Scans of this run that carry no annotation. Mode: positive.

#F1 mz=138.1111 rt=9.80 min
95.0597=100;81.0657=68;97.0778=68

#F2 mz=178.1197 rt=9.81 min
178.1233=100;119.0476=17;108.0773=8;162.1051=6

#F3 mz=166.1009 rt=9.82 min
124.0858=100;125.0874=13;83.0649=5;123.0869=5;84.0444=4;148.0844=3;107.0618=3;124.0291=3;119.0651=3;121.0503=3;108.0443=3;97.0380=2

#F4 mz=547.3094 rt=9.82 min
479.3273=100;480.3272=56;547.3156=42;124.9389=26;545.3575=23;544.5307=17;545.5364=17;545.6356=13;211.0435=11;527.5279=10;234.1232=10;305.1710=9;111.0943=8;163.1484=8;311.1389=8;532.4944=8;150.9727=8;209.0400=7;497.3154=7;481.2595=7;544.3950=7;341.2285=6;98.9858=6;166.0914=6;527.2467=6;381.1854=5;403.8732=5;502.5017=5

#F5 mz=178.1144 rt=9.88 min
119.0464=100;136.0858=23;135.0301=22;93.0573=17

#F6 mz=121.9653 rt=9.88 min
121.9660=100;95.0603=19;106.0639=13;107.0705=12;103.9524=11;83.0619=10

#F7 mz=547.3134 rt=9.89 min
479.3257=100;480.3247=24;547.3165=18;165.0884=13;545.3703=11;545.5270=10;544.3838=9;532.3018=9;116.0723=9;329.1442=8;263.1003=8;520.3779=8;275.9731=7;414.2652=7;480.2728=7;340.1719=7;277.0985=6;544.4763=6;544.5106=6;391.8230=6;478.2281=6;526.2943=6;429.2280=6;277.2656=5;311.1406=5;481.3378=5;529.5461=5;544.4355=5

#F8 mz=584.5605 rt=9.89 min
584.5621=100;566.5467=33;567.5553=20;582.3580=14;582.8667=11;569.5794=10;582.5752=9;248.8636=9;340.3177=9;194.7745=8;582.4481=8;298.3120=7;280.3034=7;298.2018=7;87.0448=6;268.2719=6;283.2799=6;539.5448=6;120.9863=6;233.2204=6;582.3124=6;582.7475=6;257.1326=6;445.1463=6;549.5439=6;582.6562=6;90.9764=6;319.0366=6

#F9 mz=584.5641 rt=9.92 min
584.5648=100;566.5458=45;548.5473=21;582.3709=19;280.3007=17;567.5491=15;316.3213=13;101.0686=10;251.2402=9;549.5418=9;299.3139=8;151.1470=7;298.3310=7;504.9643=7;509.8464=7;268.2734=7;195.0080=7;582.8553=6;268.9608=6;269.2713=6;469.2300=6;581.3297=6;268.2985=6;311.2891=6;558.0165=6;209.2227=5;322.3112=5;582.2609=5

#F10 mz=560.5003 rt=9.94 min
560.5071=100;515.3170=17;282.2784=12;240.9448=9;546.5300=9;545.5380=8;125.0731=7;496.3840=7;264.2711=7;558.4078=7;498.9741=6;367.0082=6;310.3016=5;79.0530=5;110.0301=5;219.9673=5;558.0394=5;124.0826=5;557.4171=5;276.1197=5;374.0542=5;245.1136=5;266.2841=5;432.9930=5;458.2795=5;557.5420=5;263.2328=4;346.9966=4

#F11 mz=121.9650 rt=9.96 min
121.9651=100;108.0671=11

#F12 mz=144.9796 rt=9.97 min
121.9650=100;144.9814=27;131.9603=19;85.0374=3;104.0444=2

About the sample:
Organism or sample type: Homo sapiens
Mass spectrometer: maXis impact HD
Extract: 90% ethanol-water
Method: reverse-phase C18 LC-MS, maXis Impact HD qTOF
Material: stool (fecal swab)
Project: American Gut Phase 1 - Metabolomics
